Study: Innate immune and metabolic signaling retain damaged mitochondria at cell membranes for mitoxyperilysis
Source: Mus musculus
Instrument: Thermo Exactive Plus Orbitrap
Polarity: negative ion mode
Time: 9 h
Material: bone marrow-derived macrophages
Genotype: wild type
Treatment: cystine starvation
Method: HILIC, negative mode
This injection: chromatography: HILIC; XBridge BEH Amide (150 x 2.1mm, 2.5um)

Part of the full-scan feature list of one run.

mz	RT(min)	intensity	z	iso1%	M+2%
573.612	15.17	3.3e5	-	-	-
720.508	15.17	3.2e5	-	-	-
604.588	15.17	3.1e5	-	-	-
514.654	15.17	2.5e5	-	-	-
878.428	15.17	2.2e5	-	-	-
866.405	15.17	2.1e5	-	-	-
516.651	15.17	2.0e5	-	-	-
334.748	15.17	2.0e5	-	-	-
532.668	15.17	1.9e5	-	-	-
716.514	15.17	1.7e5	-	-	-
812.479	15.17	1.2e5	-	-	-
530.670	15.20	1.1e6	-	-	-
672.573	15.20	8.7e5	-	-	-
760.512	15.20	8.7e5	-	-	-
182.891	15.20	8.2e5	-	-	-
646.589	15.20	7.9e5	-	-	-
472.712	15.20	7.8e5	-	-	-
251.103	15.20	6.9e5	-	-	-
673.573	15.20	6.5e5	-	-	-
590.627	15.20	5.6e5	-	-	-
612.619	15.20	4.7e5	-	-	-
822.464	15.20	4.6e5	-	-	-
613.617	15.20	4.5e5	-	-	-
164.941	15.20	3.9e5	-	-	-
206.935	15.20	3.9e5	-	-	-
638.602	15.20	3.8e5	-	-	-
614.615	15.20	3.5e5	-	-	-
336.788	15.20	3.4e5	-	-	-
356.795	15.20	3.1e5	-	-	-
338.786	15.20	2.7e5	-	-	-
207.934	15.20	2.6e5	-	-	-
209.931	15.20	2.2e5	-	-	-
706.547	15.20	2.2e5	-	-	-
104.954	15.24	6.2e5	-	-	-
178.925	15.24	6.0e5	-	-	-
256.059	15.24	5.7e5	-	-	-
242.918	15.24	5.2e5	-	-	-
128.035	15.24	4.8e5	-	-	-
230.980	15.24	3.8e5	-	-	-
292.130	15.24	3.3e5	-	-	-
186.887	15.24	2.5e5	-	-	-
136.863	15.28	7.2e5	-	-	-
217.030	15.28	5.4e5	-	-	-
207.999	15.28	4.8e5	-	-	-
290.934	15.28	4.0e5	-	-	-
61.988	15.28	4.0e5	-	-	-
146.983	15.28	3.2e5	-	-	-
832.955	15.31	9.7e5	-	-	-
231.135	15.31	9.6e5	-	-	-
134.866	15.31	8.8e5	-	-	-
312.050	15.31	6.7e5	-	-	-
171.028	15.31	6.4e5	-	-	-
394.053	15.31	6.3e5	-	-	-
372.937	15.31	5.8e5	-	-	-
676.981	15.31	5.8e5	-	-	-
130.087	15.31	5.4e5	-	-	-
313.138	15.31	5.2e5	-	-	-
831.960	15.31	5.0e5	-	-	-
73.029	15.31	4.5e5	-	-	-
558.060	15.31	4.3e5	-	-	-
324.006	15.31	3.2e5	-	-	-
223.798	15.31	3.2e5	-	-	-
87.009	15.31	2.7e5	-	-	-
153.017	15.31	2.7e5	-	-	-
456.937	15.31	2.6e5	-	-	-
758.985	15.31	2.4e5	-	-	-
136.862	15.31	2.4e5	-	-	-
596.972	15.31	2.3e5	-	-	-
752.951	15.31	1.7e5	-	-	-
454.940	15.35	8.8e5	-	-	-
127.897	15.35	6.1e5	-	-	-
476.056	15.35	5.5e5	-	-	-
883.984	15.35	5.3e5	-	-	-
71.013	15.35	4.2e5	-	-	-
113.024	15.35	3.3e5	-	-	-
640.064	15.35	3.3e5	-	-	-
127.997	15.35	3.2e5	-	-	-
731.998	15.35	2.7e5	-	-	-
121.030	15.35	2.6e5	-	-	-
417.037	15.35	2.6e5	-	-	-
101.024	15.35	2.6e5	-	-	-
82.003	15.35	2.6e5	-	-	-
221.801	15.35	2.5e5	-	-	-
141.061	15.35	2.5e5	-	-	-
760.980	15.35	2.5e5	-	-	-
129.056	15.35	2.3e5	-	-	-
840.990	15.35	1.6e5	-	-	-
244.130	15.39	6.1e5	-	-	-
283.127	15.39	5.5e5	-	-	-
642.992	15.39	4.7e5	-	-	-
179.056	15.39	4.3e5	-	-	-
234.976	15.39	4.3e5	-	-	-
802.979	15.39	3.3e5	-	-	-
896.508	15.39	2.8e5	2	129	-
115.040	15.39	2.7e5	-	-	-
140.973	15.39	2.1e5	-	-	-
212.835	15.39	2.1e5	-	-	-
85.029	15.39	1.6e5	-	-	-
140.994	15.39	7.0e4	-	-	-
209.004	15.43	1.0e6	-	-	-
560.988	15.43	7.7e5	-	-	-
480.984	15.43	7.6e5	-	-	-
814.001	15.43	4.5e5	2	60	-
785.023	15.43	4.4e5	-	-	-
855.506	15.43	3.2e5	1	83	-
482.980	15.43	2.3e5	-	-	-
722.067	15.43	2.3e5	-	-	-
398.982	15.43	2.2e5	-	-	-
724.996	15.43	1.9e5	-	-	-
97.027	15.43	1.7e5	-	-	-
826.024	15.46	8.1e5	1	45	-
896.006	15.46	5.6e5	1	64	28
374.014	15.46	4.9e5	-	-	-
433.118	15.46	4.8e5	-	-	-
620.025	15.46	4.0e5	-	-	-
476.989	15.46	3.3e5	-	-	-
212.091	15.46	3.2e5	-	-	-
249.978	15.46	2.4e5	-	-	-
233.979	15.46	2.4e5	-	-	-
865.033	15.46	2.3e5	-	-	-
483.045	15.46	1.9e5	-	-	-
374.006	15.46	1.9e5	-	-	-
156.912	15.46	1.7e5	-	-	-
562.989	15.46	1.6e5	-	-	-
103.957	15.46	7.8e4	-	-	-
381.126	15.50	1.0e6	-	-	-
867.027	15.50	9.6e5	2	52	-
463.128	15.50	9.3e5	-	-	-
545.131	15.50	6.2e5	-	-	-
278.115	15.50	4.9e5	-	-	-
91.633	15.50	4.8e5	-	-	-
273.085	15.50	4.3e5	-	-	-
538.042	15.50	4.1e5	-	-	-
143.991	15.50	3.6e5	-	-	-
826.527	15.50	3.2e5	2	113	-
140.973	15.50	2.9e5	-	-	-
231.978	15.50	2.8e5	-	-	-
815.503	15.50	2.1e5	-	-	-
401.042	15.50	2.1e5	-	-	-
499.039	15.50	1.9e5	-	-	-
119.035	15.50	1.7e5	-	-	-
577.550	15.50	8.0e4	-	-	-
98.025	15.50	7.7e4	-	-	-
62.187	15.50	7.3e4	-	-	-
387.108	15.50	7.3e4	-	-	-
305.080	15.50	7.3e4	-	-	-
116.935	15.50	5.7e4	-	-	-
502.042	15.54	1.0e6	-	-	-
420.040	15.54	9.6e5	-	-	-
221.093	15.54	7.5e5	-	-	-
338.036	15.54	6.9e5	-	-	-
584.046	15.54	6.8e5	-	-	-
666.050	15.54	5.2e5	-	-	-
748.054	15.54	4.3e5	-	-	-
292.034	15.54	4.2e5	-	-	-
830.058	15.54	2.7e5	-	-	-
586.043	15.54	2.6e5	-	-	-
374.037	15.54	2.2e5	-	-	-
340.034	15.54	1.9e5	-	-	-
101.061	15.54	1.5e5	-	-	-
348.066	15.54	8.3e4	-	-	-
66.916	15.54	6.0e4	-	-	-
694.069	15.58	9.3e5	-	-	-
176.027	15.58	8.0e5	-	-	-
283.127	15.58	7.8e5	-	-	-
776.073	15.58	7.3e5	-	-	-
508.078	15.58	5.3e5	-	-	-
290.033	15.58	4.4e5	-	-	-
672.086	15.58	3.8e5	-	-	-
419.139	15.58	3.4e5	-	-	-
504.039	15.58	3.1e5	-	-	-
583.145	15.58	3.1e5	-	-	-
349.092	15.58	2.4e5	-	-	-
536.042	15.58	1.9e5	-	-	-
240.022	15.58	1.7e5	-	-	-
430.068	15.58	9.0e4	-	-	-
426.076	15.61	1.0e6	-	-	-
755.091	15.61	9.4e5	-	-	-
231.135	15.61	8.6e5	-	-	-
837.094	15.61	8.4e5	-	-	-
202.049	15.61	7.8e5	-	-	-
429.972	15.61	7.8e5	-	-	-
238.025	15.61	4.0e5	-	-	-
163.040	15.61	3.5e5	-	-	-
836.097	15.61	2.5e5	-	-	-
754.092	15.61	2.4e5	-	-	-
670.023	15.61	1.1e5	-	-	-
837.995	15.65	9.8e5	-	-	-
345.071	15.65	9.8e5	-	-	-
511.974	15.65	9.5e5	-	-	-
828.019	15.65	9.0e5	-	-	-
347.969	15.65	8.0e5	-	-	-
675.984	15.65	7.6e5	-	-	-
593.978	15.65	7.1e5	-	-	-
207.010	15.65	5.8e5	-	-	-
191.995	15.65	5.8e5	-	-	-
602.010	15.65	4.7e5	-	-	-
520.007	15.65	4.7e5	-	-	-
491.069	15.65	4.3e5	-	-	-
263.969	15.65	3.4e5	-	-	-
208.985	15.65	3.2e5	-	-	-
356.028	15.65	2.1e5	-	-	-
163.061	15.69	6.7e5	-	-	-
303.096	15.69	5.0e5	-	-	-
590.082	15.69	3.5e5	-	-	-
342.567	15.69	3.4e5	-	-	-
363.117	15.69	3.4e5	-	-	-
695.073	15.69	2.5e5	-	-	-
777.077	15.69	2.1e5	-	-	-
219.045	15.73	6.3e5	-	-	-
281.114	15.73	3.0e5	-	-	-
140.992	15.73	8.0e4	-	-	-
390.033	15.76	5.8e5	-	-	-
130.087	15.76	2.3e5	-	-	-
143.108	15.76	1.6e5	-	-	-
141.050	15.76	7.0e4	-	-	-
278.062	15.80	7.8e5	-	-	-
529.988	15.80	5.9e5	-	-	-
852.087	15.80	3.8e5	-	-	-
504.939	15.80	2.9e5	-	-	-
785.524	15.80	2.7e5	2	107	-
199.979	15.80	2.1e5	-	-	-
71.013	15.80	2.0e5	-	-	-
166.018	15.80	2.0e5	-	-	-
868.027	15.84	5.7e5	-	-	-
838.550	15.84	5.6e5	-	-	-
82.003	15.84	4.0e5	-	-	-
865.033	15.84	3.4e5	-	-	-
308.031	15.84	3.0e5	-	-	-
140.973	15.84	3.0e5	-	-	-
800.053	15.84	3.0e5	-	-	-
483.045	15.84	2.6e5	-	-	-
215.033	15.84	2.5e5	-	-	-
868.528	15.84	1.8e5	-	-	-
98.025	15.84	8.8e4	-	-	-
93.476	15.84	7.0e4	-	-	-
69.003	15.84	6.7e4	-	-	-
121.729	15.84	6.3e4	-	-	-
826.023	15.88	7.8e5	2	63	-
340.149	15.88	5.9e5	-	-	-
219.099	15.88	4.5e5	-	-	-
167.021	15.88	4.0e5	-	-	-
586.944	15.88	2.9e5	-	-	-
882.057	15.88	2.0e5	-	-	-
417.037	15.88	1.8e5	-	-	-
140.970	15.88	1.6e5	-	-	-
750.954	15.88	1.0e5	-	-	-
141.051	15.88	8.3e4	-	-	-
304.883	15.88	7.2e4	-	-	-
479.988	15.92	4.8e5	-	-	-
351.115	15.92	4.4e5	-	-	-
642.992	15.92	3.7e5	-	-	-
141.061	15.92	3.0e5	-	-	-
433.118	15.92	3.0e5	-	-	-
515.120	15.92	2.5e5	-	-	-
395.985	15.92	2.4e5	-	-	-
212.090	15.92	1.9e5	-	-	-
103.957	15.92	1.8e5	-	-	-
65.084	15.92	1.6e5	-	-	-
304.966	15.92	1.2e5	-	-	-
149.945	15.92	1.1e5	-	-	-
129.019	15.92	1.0e5	-	-	-
784.033	15.92	9.6e4	-	-	-
514.969	15.92	7.9e4	-	-	-
106.271	15.92	5.8e4	-	-	-
61.018	15.96	7.9e5	-	-	-
91.633	15.96	7.2e5	-	-	-
341.197	15.96	6.5e5	-	-	-
140.999	15.96	4.6e5	-	-	-
141.034	15.96	4.1e5	-	-	-
785.022	15.96	3.9e5	-	-	-
231.978	15.96	2.5e5	-	-	-
185.112	15.96	2.3e5	-	-	-
827.524	15.96	2.1e5	-	-	-
691.190	15.96	1.9e5	-	-	-
119.035	15.96	1.8e5	-	-	-
613.071	15.96	1.7e5	-	-	-
249.978	15.96	1.1e5	-	-	-
186.884	15.96	1.0e5	-	-	-
80.925	15.96	9.2e4	-	-	-
855.505	15.96	9.2e4	-	-	-
85.595	15.96	8.9e4	-	-	-
856.504	15.96	8.3e4	-	-	-
64.808	15.96	5.9e4	-	-	-
213.038	15.99	6.3e5	-	-	-
797.547	15.99	4.6e5	-	-	-
99.006	15.99	2.6e5	-	-	-
565.048	15.99	2.2e5	-	-	-
449.064	15.99	2.1e5	-	-	-
756.044	15.99	1.8e5	-	-	-
97.027	15.99	1.7e5	-	-	-
141.038	15.99	1.0e5	-	-	-
345.016	15.99	9.8e4	-	-	-
63.169	15.99	5.9e4	-	-	-
480.985	16.03	8.9e5	-	-	-
879.550	16.03	8.2e5	-	-	-
867.026	16.03	8.0e5	-	-	-
234.976	16.03	6.7e5	-	-	-
636.045	16.03	5.8e5	-	-	-
783.030	16.03	5.5e5	-	-	-
179.056	16.03	3.9e5	-	-	-
173.034	16.03	3.0e5	-	-	-
62.186	16.03	2.9e5	-	-	-
140.973	16.03	2.7e5	-	-	-
387.105	16.03	8.2e4	-	-	-
67.622	16.03	8.2e4	-	-	-
65.084	16.03	4.9e4	-	-	-
881.054	16.07	8.8e5	-	-	-
472.036	16.07	7.2e5	-	-	-
327.046	16.07	4.4e5	-	-	-
141.061	16.07	3.1e5	-	-	-
897.504	16.07	3.0e5	-	-	-
482.980	16.07	2.8e5	-	-	-
744.019	16.07	2.7e5	-	-	-
236.971	16.07	2.6e5	-	-	-
292.011	16.07	2.5e5	-	-	-
390.000	16.07	2.4e5	-	-	-
562.989	16.07	2.2e5	-	-	-
313.982	16.07	1.1e5	-	-	-
577.551	16.07	9.8e4	-	-	-
66.916	16.07	6.8e4	-	-	-
235.076	16.11	3.2e5	-	-	-
398.982	16.11	2.7e5	-	-	-
707.064	16.18	3.7e5	-	-	-
236.995	16.22	9.2e5	-	-	-
625.061	16.22	4.7e5	-	-	-
136.007	16.26	1.0e6	-	-	-
719.139	16.26	9.3e5	-	-	-
469.085	16.26	8.9e5	-	-	-
379.050	16.26	7.8e5	-	-	-
322.069	16.26	7.5e5	-	-	-
306.074	16.26	5.4e5	-	-	-
597.041	16.26	1.9e5	-	-	-
207.076	16.26	1.6e5	-	-	-
624.068	16.29	3.2e5	-	-	-
269.112	16.33	1.0e6	-	-	-
115.040	16.33	2.0e5	-	-	-
560.988	16.37	4.5e5	-	-	-
502.942	16.37	2.2e5	-	-	-
143.108	16.37	1.7e5	-	-	-
420.940	16.37	1.5e5	-	-	-
97.027	16.37	7.2e4	-	-	-
65.083	16.37	7.1e4	-	-	-
253.086	16.41	9.1e5	-	-	-
308.031	16.41	3.7e5	-	-	-
867.528	16.41	2.7e5	-	-	-
644.993	16.41	2.4e5	-	-	-
115.076	16.41	9.7e4	-	-	-
157.087	16.41	5.8e4	-	-	-
337.100	16.45	9.9e5	-	-	-
419.102	16.45	7.4e5	-	-	-
259.130	16.45	7.3e5	-	-	-
205.065	16.45	6.4e5	-	-	-
381.126	16.45	6.3e5	-	-	-
867.026	16.45	5.4e5	-	-	-
535.089	16.45	2.9e5	-	-	-
141.061	16.45	2.8e5	-	-	-
171.028	16.45	2.6e5	-	-	-
617.095	16.45	2.4e5	-	-	-
92.928	16.45	8.8e4	-	-	-
390.034	16.48	6.5e5	-	-	-
258.146	16.48	6.0e5	-	-	-
244.130	16.48	4.9e5	-	-	-
371.083	16.48	4.1e5	-	-	-
453.087	16.48	3.4e5	-	-	-
482.980	16.48	3.2e5	-	-	-
351.115	16.48	3.1e5	-	-	-
340.149	16.48	2.9e5	-	-	-
562.989	16.48	2.4e5	-	-	-
281.112	16.48	2.3e5	-	-	-
897.504	16.48	2.3e5	-	-	-
180.067	16.48	2.0e5	-	-	-
476.989	16.48	1.8e5	-	-	-
430.969	16.48	1.8e5	-	-	-
584.947	16.48	1.6e5	-	-	-
140.981	16.48	6.1e4	-	-	-
211.082	16.52	9.9e5	-	-	-
774.997	16.52	4.5e5	-	-	-
121.029	16.52	2.1e5	-	-	-
117.976	16.52	1.9e5	-	-	-
210.928	16.52	1.6e5	-	-	-
199.979	16.52	6.2e4	-	-	-
93.476	16.52	6.1e4	-	-	-
390.128	16.56	8.0e5	-	-	-
308.125	16.56	7.4e5	-	-	-
203.104	16.56	7.1e5	-	-	-
330.107	16.56	6.1e5	-	-	-
285.107	16.56	5.8e5	-	-	-
826.022	16.56	4.7e5	2	66	-
82.003	16.56	4.3e5	-	-	-
367.110	16.56	3.2e5	-	-	-
140.972	16.56	2.9e5	-	-	-
293.114	16.56	2.7e5	-	-	-
365.982	16.56	2.7e5	-	-	-
620.025	16.56	2.5e5	-	-	-
398.982	16.56	2.0e5	-	-	-
141.064	16.56	1.9e5	-	-	-
316.979	16.56	9.7e4	-	-	-
140.991	16.56	8.9e4	-	-	-
103.957	16.56	8.3e4	-	-	-
